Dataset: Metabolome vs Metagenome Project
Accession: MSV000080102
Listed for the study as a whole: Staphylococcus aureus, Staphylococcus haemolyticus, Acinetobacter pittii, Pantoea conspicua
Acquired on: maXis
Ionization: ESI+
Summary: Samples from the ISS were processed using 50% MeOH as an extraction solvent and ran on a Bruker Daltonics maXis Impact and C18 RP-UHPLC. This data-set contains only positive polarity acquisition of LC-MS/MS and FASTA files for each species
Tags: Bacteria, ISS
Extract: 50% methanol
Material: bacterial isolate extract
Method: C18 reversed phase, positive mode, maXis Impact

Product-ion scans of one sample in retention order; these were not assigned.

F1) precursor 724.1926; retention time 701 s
mz[175.137] = 7408, mz[215.149] = 8816, mz[233.182] = 7778, mz[283.088] = 6000, mz[351.238] = 8446, mz[371.253] = 7039, mz[380.256] = 7778, mz[389.251] = 9999, mz[447.293] = 7703, mz[496.852] = 6225, mz[516.348] = 6669, mz[525.352] = 7927, mz[525.856] = 6520, mz[567.369] = 6295, mz[605.435] = 6295, mz[621.429] = 7558, mz[721.691] = 8297, mz[722.112] = 6964

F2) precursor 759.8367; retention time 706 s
mz[117.092] = 1207, mz[144.071] = 1138, mz[243.161] = 1551, mz[286.853] = 1224, mz[313.184] = 1172, mz[373.222] = 1241, mz[438.282] = 1517, mz[447.279] = 1379, mz[483.296] = 1155, mz[487.308] = 1120, mz[496.319] = 2241, mz[525.830] = 1172, mz[581.040] = 1293, mz[583.381] = 1172, mz[657.762] = 1120, mz[743.692] = 1551, mz[744.200] = 1310, mz[759.830] = 9999

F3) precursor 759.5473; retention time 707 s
mz[175.145] = 1245, mz[177.118] = 1228, mz[179.127] = 1462, mz[186.129] = 1299, mz[219.168] = 1245, mz[354.890] = 1263, mz[438.311] = 2581, mz[455.004] = 1336, mz[513.028] = 1228, mz[518.365] = 1336, mz[538.392] = 1318, mz[547.395] = 1570, mz[564.718] = 1191, mz[571.736] = 1245, mz[601.119] = 1318, mz[605.939] = 1804, mz[721.750] = 1299, mz[759.551] = 9999

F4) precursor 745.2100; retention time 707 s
mz[140.077] = 1423, mz[186.139] = 2086, mz[313.212] = 2562, mz[347.243] = 1594, mz[389.266] = 1518, mz[409.287] = 1480, mz[430.271] = 1404, mz[455.322] = 1404, mz[462.344] = 1461, mz[494.013] = 1461, mz[497.323] = 1613, mz[503.331] = 1746, mz[612.430] = 2200, mz[696.458] = 1556, mz[726.197] = 2827, mz[739.801] = 1442, mz[743.530] = 2239, mz[745.207] = 9999

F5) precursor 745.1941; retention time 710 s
mz[100.085] = 486, mz[197.122] = 486, mz[209.134] = 493, mz[342.244] = 499, mz[343.232] = 651, mz[382.262] = 682, mz[396.928] = 669, mz[409.269] = 1048, mz[438.295] = 802, mz[438.806] = 581, mz[447.303] = 524, mz[467.326] = 733, mz[525.364] = 587, mz[555.889] = 499, mz[612.916] = 537, mz[702.744] = 493, mz[737.507] = 947, mz[745.195] = 9999

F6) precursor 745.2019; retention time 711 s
mz[322.228] = 796, mz[351.249] = 738, mz[352.241] = 662, mz[389.259] = 796, mz[409.280] = 691, mz[409.785] = 832, mz[448.309] = 510, mz[467.831] = 961, mz[496.845] = 550, mz[505.355] = 562, mz[526.373] = 650, mz[554.398] = 709, mz[571.092] = 498, mz[679.496] = 750, mz[719.514] = 475, mz[728.538] = 486, mz[743.510] = 603, mz[745.200] = 9999

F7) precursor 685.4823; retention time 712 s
mz[212.144] = 2086, mz[267.178] = 3636, mz[338.901] = 2192, mz[351.902] = 3235, mz[409.785] = 2567, mz[460.651] = 2380, mz[487.346] = 2433, mz[516.350] = 2754, mz[531.708] = 2513, mz[554.885] = 2861, mz[566.739] = 2192, mz[670.983] = 2835, mz[671.474] = 2112, mz[681.837] = 2272, mz[683.403] = 3528, mz[683.680] = 2915, mz[683.877] = 5107, mz[685.492] = 9999

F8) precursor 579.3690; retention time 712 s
mz[78.943] = 1086, mz[126.089] = 1022, mz[140.076] = 1406, mz[155.048] = 926, mz[191.030] = 1054, mz[228.242] = 799, mz[228.981] = 831, mz[231.064] = 911, mz[263.070] = 911, mz[287.158] = 831, mz[327.239] = 2124, mz[332.676] = 1054, mz[371.270] = 1166, mz[373.246] = 991, mz[374.252] = 831, mz[391.188] = 958, mz[516.183] = 911, mz[579.371] = 9999

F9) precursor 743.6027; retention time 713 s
mz[186.145] = 5527, mz[313.234] = 4663, mz[351.757] = 5000, mz[380.783] = 9086, mz[389.287] = 4519, mz[409.318] = 7597, mz[409.806] = 6874, mz[447.348] = 5336, mz[467.865] = 7499, mz[487.379] = 4135, mz[496.391] = 5434, mz[505.388] = 4855, mz[555.437] = 4423, mz[737.585] = 9999, mz[738.586] = 4567, mz[740.070] = 8271, mz[740.307] = 7597, mz[740.558] = 5146

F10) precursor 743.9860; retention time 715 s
mz[101.113] = 7430, mz[129.864] = 5855, mz[161.077] = 5784, mz[186.157] = 7071, mz[197.146] = 6355, mz[244.209] = 9283, mz[331.262] = 9999, mz[371.307] = 8640, mz[380.826] = 6497, mz[424.252] = 6355, mz[438.346] = 6287, mz[438.854] = 6429, mz[458.889] = 5997, mz[468.402] = 6571, mz[553.956] = 7356, mz[670.568] = 7288, mz[679.576] = 7214, mz[740.364] = 5929

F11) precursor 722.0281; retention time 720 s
mz[186.140] = 2612, mz[307.979] = 1670, mz[351.247] = 2573, mz[358.251] = 1532, mz[380.326] = 1551, mz[395.276] = 2180, mz[438.817] = 2160, mz[439.165] = 1670, mz[470.996] = 1689, mz[496.372] = 2240, mz[505.378] = 1905, mz[525.385] = 2141, mz[554.906] = 1886, mz[575.440] = 1611, mz[679.497] = 1650, mz[680.498] = 1709, mz[718.766] = 2357, mz[722.027] = 9999

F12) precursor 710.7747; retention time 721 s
mz[342.250] = 3773, mz[371.269] = 5094, mz[409.304] = 3820, mz[420.787] = 4528, mz[438.315] = 4622, mz[447.319] = 4575, mz[472.082] = 3915, mz[507.041] = 3868, mz[518.715] = 4009, mz[584.430] = 4339, mz[590.418] = 4434, mz[603.459] = 5801, mz[641.477] = 6556, mz[670.509] = 4339, mz[687.979] = 4009, mz[697.166] = 4245, mz[707.747] = 6037, mz[710.777] = 9999

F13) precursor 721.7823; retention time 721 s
mz[102.077] = 3643, mz[157.136] = 4007, mz[173.115] = 3561, mz[377.669] = 3077, mz[409.299] = 4453, mz[410.305] = 3238, mz[438.816] = 3521, mz[468.846] = 4372, mz[552.775] = 3156, mz[576.144] = 3319, mz[641.976] = 3319, mz[686.546] = 3118, mz[707.286] = 4372, mz[717.950] = 3360, mz[718.782] = 6476, mz[719.024] = 5143, mz[719.317] = 4170, mz[721.781] = 9999

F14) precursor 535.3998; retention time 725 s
mz[155.049] = 1004, mz[183.091] = 1004, mz[185.006] = 1174, mz[192.997] = 1326, mz[219.095] = 1042, mz[228.126] = 1061, mz[237.263] = 1193, mz[273.126] = 1174, mz[301.248] = 1212, mz[335.063] = 1042, mz[339.192] = 1136, mz[402.359] = 1174, mz[409.111] = 1042, mz[412.508] = 1193, mz[465.549] = 1080, mz[490.990] = 1004, mz[514.421] = 1080, mz[535.399] = 9999

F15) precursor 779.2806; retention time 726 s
mz[101.104] = 1442, mz[186.144] = 1701, mz[212.818] = 1489, mz[373.276] = 2316, mz[377.301] = 1465, mz[402.312] = 1465, mz[438.342] = 1537, mz[439.842] = 1583, mz[441.340] = 1939, mz[611.109] = 1489, mz[634.484] = 1796, mz[671.027] = 2339, mz[737.575] = 1655, mz[758.163] = 1655, mz[775.851] = 2505, mz[776.352] = 1773, mz[777.373] = 1631, mz[779.279] = 9999

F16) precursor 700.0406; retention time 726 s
mz[158.981] = 9999, mz[186.141] = 6582, mz[273.211] = 5154, mz[294.968] = 6086, mz[415.988] = 6829, mz[444.847] = 5030, mz[447.336] = 7016, mz[467.856] = 7016, mz[478.036] = 5528, mz[480.342] = 5277, mz[496.379] = 7578, mz[525.401] = 5899, mz[583.455] = 6086, mz[641.498] = 6207, mz[679.523] = 5341, mz[695.308] = 5528, mz[696.534] = 7391, mz[700.040] = 8568

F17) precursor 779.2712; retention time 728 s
mz[108.094] = 1484, mz[157.116] = 1319, mz[432.324] = 1402, mz[462.384] = 1319, mz[468.360] = 1443, mz[474.016] = 1299, mz[489.880] = 1299, mz[525.392] = 1402, mz[554.541] = 1732, mz[556.987] = 1670, mz[612.953] = 1443, mz[664.047] = 1361, mz[692.537] = 1340, mz[763.075] = 1382, mz[764.845] = 1382, mz[775.847] = 2309, mz[776.284] = 1361, mz[779.272] = 9999

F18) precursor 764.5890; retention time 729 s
mz[117.100] = 1304, mz[255.180] = 745, mz[284.056] = 767, mz[371.265] = 887, mz[409.795] = 876, mz[447.328] = 799, mz[467.348] = 1293, mz[496.369] = 1150, mz[525.394] = 1084, mz[553.444] = 964, mz[641.005] = 756, mz[728.057] = 898, mz[729.039] = 810, mz[743.788] = 788, mz[760.844] = 756, mz[761.321] = 931, mz[762.341] = 865, mz[764.584] = 9999

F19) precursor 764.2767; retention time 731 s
mz[186.143] = 1070, mz[215.182] = 766, mz[228.848] = 757, mz[313.230] = 757, mz[380.289] = 1034, mz[380.792] = 821, mz[389.301] = 1191, mz[409.323] = 1080, mz[438.346] = 1154, mz[447.347] = 858, mz[467.361] = 1080, mz[496.387] = 794, mz[505.386] = 766, mz[554.434] = 1145, mz[612.490] = 794, mz[721.915] = 813, mz[762.118] = 997, mz[764.274] = 9999

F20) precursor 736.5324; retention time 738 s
mz[87.049] = 2890, mz[158.974] = 2492, mz[322.978] = 2791, mz[331.227] = 2492, mz[342.244] = 2857, mz[371.268] = 2890, mz[467.335] = 3124, mz[474.347] = 2824, mz[612.448] = 3323, mz[633.495] = 2559, mz[635.448] = 2459, mz[689.235] = 2658, mz[691.805] = 2925, mz[691.988] = 3853, mz[700.259] = 2592, mz[721.714] = 2824, mz[733.263] = 2625, mz[736.529] = 9999

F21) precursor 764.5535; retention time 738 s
mz[117.098] = 553, mz[244.175] = 614, mz[380.255] = 786, mz[380.763] = 654, mz[389.265] = 482, mz[409.290] = 781, mz[437.285] = 538, mz[438.317] = 624, mz[467.374] = 589, mz[495.343] = 452, mz[525.367] = 624, mz[525.865] = 589, mz[564.404] = 452, mz[582.217] = 436, mz[612.952] = 522, mz[759.526] = 538, mz[760.808] = 538, mz[764.556] = 9999

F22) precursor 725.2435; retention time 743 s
mz[102.077] = 1744, mz[380.252] = 2847, mz[438.292] = 1696, mz[445.272] = 1520, mz[467.980] = 2208, mz[473.990] = 1631, mz[516.363] = 1440, mz[525.347] = 2960, mz[554.372] = 1728, mz[554.879] = 1744, mz[612.421] = 2175, mz[612.918] = 1440, mz[620.417] = 2080, mz[621.428] = 1551, mz[689.228] = 1791, mz[692.145] = 1488, mz[721.495] = 1904, mz[725.242] = 9999

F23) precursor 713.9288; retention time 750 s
mz[186.115] = 2863, mz[313.176] = 2454, mz[373.201] = 2251, mz[416.245] = 1931, mz[438.756] = 2045, mz[467.283] = 2159, mz[493.303] = 2182, mz[496.799] = 1909, mz[525.308] = 2431, mz[554.341] = 1863, mz[583.347] = 2863, mz[642.388] = 2682, mz[698.804] = 1909, mz[710.660] = 2614, mz[710.930] = 5749, mz[711.178] = 2137, mz[711.407] = 2977, mz[713.930] = 9999

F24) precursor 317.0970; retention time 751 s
mz[87.973] = 1553, mz[107.042] = 1202, mz[109.094] = 1164, mz[133.921] = 1811, mz[151.929] = 1959, mz[153.921] = 980, mz[160.079] = 1053, mz[185.083] = 1017, mz[198.981] = 1183, mz[205.145] = 1238, mz[228.133] = 1164, mz[251.845] = 1164, mz[253.858] = 1220, mz[259.270] = 1109, mz[269.867] = 1183, mz[315.120] = 980, mz[315.159] = 1866, mz[317.097] = 9999

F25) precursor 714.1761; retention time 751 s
mz[313.176] = 1131, mz[331.192] = 1208, mz[409.233] = 1632, mz[415.236] = 1620, mz[445.039] = 1105, mz[467.266] = 1490, mz[475.272] = 1324, mz[496.293] = 2171, mz[613.385] = 1157, mz[641.373] = 1169, mz[641.889] = 1272, mz[699.953] = 1748, mz[710.657] = 2595, mz[710.923] = 1734, mz[711.177] = 1632, mz[711.373] = 2929, mz[712.622] = 1568, mz[714.176] = 9999

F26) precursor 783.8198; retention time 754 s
mz[186.110] = 879, mz[215.096] = 879, mz[215.143] = 843, mz[233.154] = 1227, mz[318.190] = 904, mz[331.673] = 942, mz[373.210] = 1041, mz[380.731] = 843, mz[409.227] = 830, mz[438.755] = 892, mz[445.249] = 1066, mz[467.772] = 954, mz[496.291] = 1128, mz[525.321] = 867, mz[641.417] = 892, mz[693.760] = 855, mz[725.675] = 867, mz[783.815] = 9999

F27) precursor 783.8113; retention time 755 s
mz[101.088] = 1142, mz[157.092] = 1142, mz[159.137] = 992, mz[198.961] = 1203, mz[255.141] = 1218, mz[409.233] = 1925, mz[438.255] = 1473, mz[447.256] = 1308, mz[467.280] = 1534, mz[496.286] = 1233, mz[513.306] = 1037, mz[525.057] = 1098, mz[525.315] = 1835, mz[728.437] = 1022, mz[750.936] = 1083, mz[751.450] = 1203, mz[777.745] = 1053, mz[783.809] = 9999

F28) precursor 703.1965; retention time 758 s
mz[293.171] = 2549, mz[380.231] = 2741, mz[447.279] = 2766, mz[505.322] = 2232, mz[523.651] = 2208, mz[554.349] = 2451, mz[583.374] = 3374, mz[583.881] = 2208, mz[613.407] = 2330, mz[666.674] = 3300, mz[699.435] = 4370, mz[699.687] = 7280, mz[699.935] = 3227, mz[700.133] = 3737, mz[700.200] = 3398, mz[700.398] = 2549, mz[701.441] = 3349, mz[703.196] = 9999

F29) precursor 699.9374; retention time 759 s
mz[371.233] = 7814, mz[377.227] = 5100, mz[408.260] = 5560, mz[429.265] = 7217, mz[435.263] = 6290, mz[455.966] = 5560, mz[467.288] = 9999, mz[467.793] = 8672, mz[496.312] = 6092, mz[496.814] = 8608, mz[503.336] = 6290, mz[504.689] = 5495, mz[512.660] = 5495, mz[561.337] = 5628, mz[574.356] = 8672, mz[583.364] = 8672, mz[697.382] = 6156, mz[699.939] = 7350

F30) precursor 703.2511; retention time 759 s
mz[158.969] = 2158, mz[186.131] = 2769, mz[390.931] = 1476, mz[409.277] = 2195, mz[437.319] = 1582, mz[438.309] = 1799, mz[473.996] = 1745, mz[528.859] = 1619, mz[543.599] = 1439, mz[583.918] = 1565, mz[679.480] = 1511, mz[684.038] = 1619, mz[687.370] = 1528, mz[699.636] = 1528, mz[699.753] = 2033, mz[700.003] = 1763, mz[700.247] = 2051, mz[703.250] = 9999

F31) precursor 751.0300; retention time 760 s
mz[157.118] = 2407, mz[186.141] = 2039, mz[243.131] = 2039, mz[323.725] = 2153, mz[343.242] = 2520, mz[409.295] = 2890, mz[449.117] = 2209, mz[467.321] = 3257, mz[496.853] = 3284, mz[503.679] = 2265, mz[561.727] = 2153, mz[670.487] = 2237, mz[700.009] = 3455, mz[702.073] = 2096, mz[714.259] = 4220, mz[715.266] = 2378, mz[747.545] = 2067, mz[751.034] = 9999

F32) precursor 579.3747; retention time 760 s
mz[90.981] = 1460, mz[97.032] = 1150, mz[127.042] = 1167, mz[208.024] = 1113, mz[226.044] = 1077, mz[226.959] = 1332, mz[241.136] = 1167, mz[251.021] = 1077, mz[304.132] = 1167, mz[313.171] = 1131, mz[327.235] = 1861, mz[329.069] = 1496, mz[343.235] = 1460, mz[373.247] = 1186, mz[445.199] = 1113, mz[510.978] = 1186, mz[576.371] = 1113, mz[579.376] = 9999

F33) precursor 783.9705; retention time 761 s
mz[80.068] = 559, mz[168.132] = 522, mz[380.290] = 772, mz[381.795] = 640, mz[435.340] = 603, mz[438.338] = 992, mz[438.842] = 794, mz[447.353] = 721, mz[467.362] = 735, mz[467.867] = 757, mz[525.422] = 1374, mz[679.551] = 1485, mz[737.090] = 573, mz[737.596] = 522, mz[750.845] = 1478, mz[765.083] = 588, mz[780.624] = 581, mz[783.969] = 9999

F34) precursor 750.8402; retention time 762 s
mz[124.094] = 1952, mz[149.114] = 2296, mz[337.238] = 2507, mz[357.940] = 2191, mz[390.962] = 2269, mz[409.323] = 3115, mz[435.335] = 2058, mz[454.698] = 2216, mz[470.035] = 1952, mz[483.369] = 1952, mz[487.372] = 2349, mz[496.385] = 2111, mz[658.204] = 2191, mz[714.307] = 3377, mz[715.313] = 3220, mz[747.093] = 3537, mz[747.586] = 1979, mz[750.843] = 9999

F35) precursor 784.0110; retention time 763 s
mz[168.874] = 674, mz[281.899] = 553, mz[291.266] = 874, mz[313.250] = 569, mz[377.310] = 657, mz[409.345] = 970, mz[438.359] = 705, mz[524.440] = 594, mz[551.119] = 577, mz[554.473] = 738, mz[641.554] = 553, mz[737.623] = 633, mz[738.614] = 569, mz[738.992] = 561, mz[750.888] = 626, mz[766.802] = 698, mz[770.925] = 674, mz[784.006] = 9999

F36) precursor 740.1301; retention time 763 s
mz[199.004] = 4214, mz[307.249] = 4060, mz[313.270] = 4060, mz[380.306] = 6953, mz[429.359] = 4060, mz[438.357] = 5077, mz[439.384] = 4872, mz[447.368] = 4417, mz[464.765] = 3959, mz[493.461] = 4110, mz[507.367] = 4770, mz[518.430] = 3756, mz[554.473] = 5684, mz[601.824] = 4060, mz[736.603] = 4770, mz[736.861] = 7513, mz[738.630] = 5127, mz[740.125] = 9999

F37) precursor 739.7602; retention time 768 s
mz[115.078] = 2482, mz[173.099] = 3903, mz[186.129] = 3772, mz[380.258] = 3289, mz[429.279] = 2644, mz[435.298] = 2482, mz[455.323] = 3096, mz[493.329] = 2772, mz[496.839] = 4160, mz[525.391] = 2451, mz[612.447] = 4193, mz[612.923] = 5416, mz[641.453] = 3612, mz[641.946] = 2644, mz[724.294] = 2837, mz[724.808] = 3063, mz[730.551] = 2677, mz[739.766] = 9999

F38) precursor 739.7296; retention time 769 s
mz[117.087] = 2712, mz[197.119] = 1600, mz[237.164] = 1443, mz[313.194] = 1374, mz[315.201] = 1531, mz[338.204] = 1426, mz[371.235] = 1531, mz[409.256] = 2191, mz[459.948] = 1391, mz[496.318] = 2052, mz[545.349] = 1878, mz[554.367] = 1548, mz[702.943] = 2347, mz[703.301] = 1651, mz[736.472] = 2052, mz[736.740] = 1495, mz[737.484] = 2018, mz[739.731] = 9999

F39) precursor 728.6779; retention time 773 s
mz[117.080] = 1390, mz[132.081] = 1409, mz[202.768] = 1506, mz[217.112] = 1390, mz[220.982] = 1988, mz[357.197] = 1390, mz[380.217] = 1969, mz[390.890] = 1603, mz[409.234] = 1467, mz[487.948] = 1544, mz[612.859] = 1409, mz[679.406] = 1603, mz[713.906] = 1409, mz[724.926] = 1699, mz[725.415] = 2142, mz[725.674] = 1815, mz[725.688] = 2258, mz[728.675] = 9999

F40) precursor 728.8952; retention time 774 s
mz[175.108] = 3233, mz[186.106] = 2040, mz[247.796] = 3433, mz[294.154] = 2188, mz[322.160] = 2661, mz[409.216] = 3755, mz[409.873] = 2040, mz[438.233] = 4128, mz[438.738] = 2014, mz[447.240] = 2188, mz[447.284] = 2587, mz[458.247] = 2537, mz[474.057] = 2040, mz[505.268] = 1990, mz[583.329] = 2611, mz[725.148] = 2985, mz[725.385] = 4028, mz[728.898] = 9999

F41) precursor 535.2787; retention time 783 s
mz[140.052] = 1283, mz[146.994] = 1003, mz[155.020] = 1041, mz[179.092] = 1227, mz[188.003] = 985, mz[191.010] = 985, mz[204.044] = 1003, mz[204.999] = 1059, mz[233.058] = 1189, mz[241.934] = 1338, mz[254.172] = 1041, mz[327.199] = 1338, mz[388.184] = 1115, mz[444.167] = 1003, mz[477.776] = 967, mz[527.917] = 1078, mz[533.463] = 1097, mz[535.283] = 9999

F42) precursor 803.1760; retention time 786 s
mz[248.145] = 1446, mz[255.047] = 1638, mz[259.008] = 1489, mz[342.194] = 1893, mz[438.260] = 2021, mz[468.942] = 1595, mz[496.303] = 1446, mz[497.319] = 1446, mz[505.305] = 2107, mz[612.384] = 1766, mz[613.398] = 1575, mz[753.966] = 1532, mz[765.700] = 1638, mz[768.225] = 1595, mz[777.476] = 2170, mz[783.496] = 1468, mz[795.487] = 1468, mz[803.174] = 9999

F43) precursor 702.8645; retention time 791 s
mz[177.102] = 4678, mz[257.114] = 4615, mz[295.150] = 5129, mz[342.162] = 6922, mz[409.871] = 5576, mz[416.213] = 5832, mz[435.230] = 4678, mz[438.210] = 6856, mz[438.739] = 4870, mz[493.923] = 5129, mz[521.266] = 5255, mz[555.840] = 4678, mz[578.796] = 4615, mz[580.625] = 5063, mz[600.979] = 5129, mz[642.350] = 5000, mz[670.847] = 9999, mz[699.874] = 6664

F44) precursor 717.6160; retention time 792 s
mz[80.042] = 1832, mz[194.972] = 3686, mz[267.139] = 1638, mz[339.820] = 1659, mz[357.899] = 1745, mz[517.239] = 1659, mz[525.773] = 2284, mz[554.284] = 2370, mz[574.315] = 2328, mz[583.329] = 1703, mz[641.828] = 2112, mz[667.322] = 1659, mz[692.955] = 1832, mz[713.859] = 1875, mz[714.112] = 1638, mz[714.600] = 4052, mz[715.798] = 1638, mz[717.619] = 9999

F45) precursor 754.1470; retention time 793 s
mz[89.050] = 1892, mz[157.080] = 1454, mz[215.130] = 1733, mz[313.148] = 1633, mz[326.169] = 1712, mz[337.831] = 1712, mz[371.180] = 2251, mz[514.592] = 1633, mz[525.790] = 1772, mz[550.729] = 2171, mz[554.803] = 2012, mz[583.799] = 1614, mz[718.398] = 1653, mz[738.654] = 1534, mz[742.972] = 1474, mz[750.457] = 1633, mz[750.640] = 1653, mz[754.155] = 9999

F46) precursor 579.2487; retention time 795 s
mz[90.959] = 1229, mz[140.050] = 1075, mz[199.065] = 1190, mz[210.998] = 1171, mz[211.123] = 1344, mz[221.784] = 1171, mz[256.026] = 1113, mz[308.182] = 1496, mz[309.000] = 1132, mz[327.169] = 2053, mz[331.003] = 1132, mz[373.164] = 1324, mz[428.163] = 1132, mz[445.008] = 1496, mz[493.162] = 1285, mz[493.207] = 1229, mz[494.152] = 1132, mz[579.254] = 9999

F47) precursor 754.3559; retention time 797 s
mz[87.045] = 3290, mz[117.073] = 4874, mz[228.776] = 3084, mz[267.114] = 3376, mz[380.166] = 4707, mz[409.182] = 7789, mz[410.183] = 3582, mz[459.228] = 3124, mz[467.219] = 3917, mz[525.248] = 3957, mz[525.740] = 4791, mz[594.747] = 3041, mz[613.941] = 3084, mz[679.305] = 3917, mz[739.354] = 4750, mz[750.336] = 3333, mz[751.340] = 3416, mz[754.355] = 9999

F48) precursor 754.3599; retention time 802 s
mz[164.065] = 1695, mz[186.087] = 1736, mz[273.193] = 1609, mz[388.665] = 1567, mz[389.183] = 1991, mz[409.177] = 2161, mz[467.213] = 2689, mz[469.533] = 1715, mz[496.238] = 1906, mz[531.293] = 1673, mz[583.267] = 2415, mz[683.284] = 1842, mz[720.828] = 1715, mz[721.335] = 1715, mz[734.350] = 1673, mz[739.611] = 2329, mz[751.631] = 1609, mz[754.363] = 9999

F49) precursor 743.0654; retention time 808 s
mz[117.063] = 2632, mz[273.127] = 1932, mz[371.144] = 2342, mz[389.152] = 2342, mz[396.481] = 3091, mz[477.684] = 2125, mz[493.195] = 1883, mz[525.231] = 2754, mz[554.239] = 2680, mz[564.229] = 2053, mz[583.252] = 2873, mz[619.233] = 2029, mz[709.569] = 2198, mz[728.554] = 2004, mz[739.554] = 2102, mz[739.819] = 2536, mz[740.063] = 2319, mz[743.064] = 9999

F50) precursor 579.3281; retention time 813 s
mz[148.976] = 994, mz[174.986] = 870, mz[220.992] = 730, mz[233.070] = 885, mz[241.031] = 962, mz[255.047] = 1583, mz[262.999] = 745, mz[311.165] = 730, mz[327.206] = 1227, mz[338.964] = 854, mz[373.099] = 730, mz[373.219] = 1196, mz[397.016] = 776, mz[445.046] = 885, mz[464.178] = 761, mz[535.196] = 931, mz[535.256] = 1428, mz[579.329] = 9999

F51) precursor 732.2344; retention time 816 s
mz[131.086] = 1699, mz[241.047] = 1699, mz[409.259] = 2274, mz[435.279] = 1832, mz[438.778] = 2053, mz[496.322] = 2649, mz[554.378] = 2031, mz[563.370] = 1810, mz[603.396] = 2517, mz[621.417] = 1987, mz[677.473] = 1832, mz[716.149] = 1810, mz[716.202] = 1964, mz[717.858] = 2163, mz[718.215] = 1920, mz[728.728] = 2207, mz[728.976] = 2583, mz[732.232] = 9999

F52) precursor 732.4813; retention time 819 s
mz[117.088] = 3334, mz[141.870] = 2546, mz[286.850] = 2758, mz[371.227] = 2091, mz[373.226] = 2334, mz[380.239] = 2212, mz[406.928] = 2181, mz[467.964] = 2181, mz[474.034] = 2152, mz[501.818] = 2273, mz[554.360] = 3273, mz[702.533] = 2122, mz[717.715] = 2303, mz[728.723] = 3242, mz[728.988] = 3515, mz[729.228] = 3758, mz[729.705] = 2424, mz[732.483] = 9999

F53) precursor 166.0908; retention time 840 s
mz[79.048] = 698, mz[83.058] = 1224, mz[84.042] = 737, mz[91.049] = 671, mz[95.057] = 908, mz[103.050] = 1697, mz[106.899] = 1013, mz[107.064] = 605, mz[108.078] = 842, mz[111.058] = 934, mz[122.069] = 671, mz[122.087] = 684, mz[123.088] = 684, mz[124.082] = 9999, mz[125.086] = 684, mz[126.091] = 868, mz[134.057] = 671, mz[166.091] = 1013

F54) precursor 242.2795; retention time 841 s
mz[100.110] = 3432, mz[101.113] = 466, mz[128.140] = 767, mz[130.156] = 1077, mz[142.156] = 8207, mz[143.160] = 1037, mz[184.203] = 2390, mz[186.219] = 4233, mz[187.219] = 818, mz[242.280] = 9999
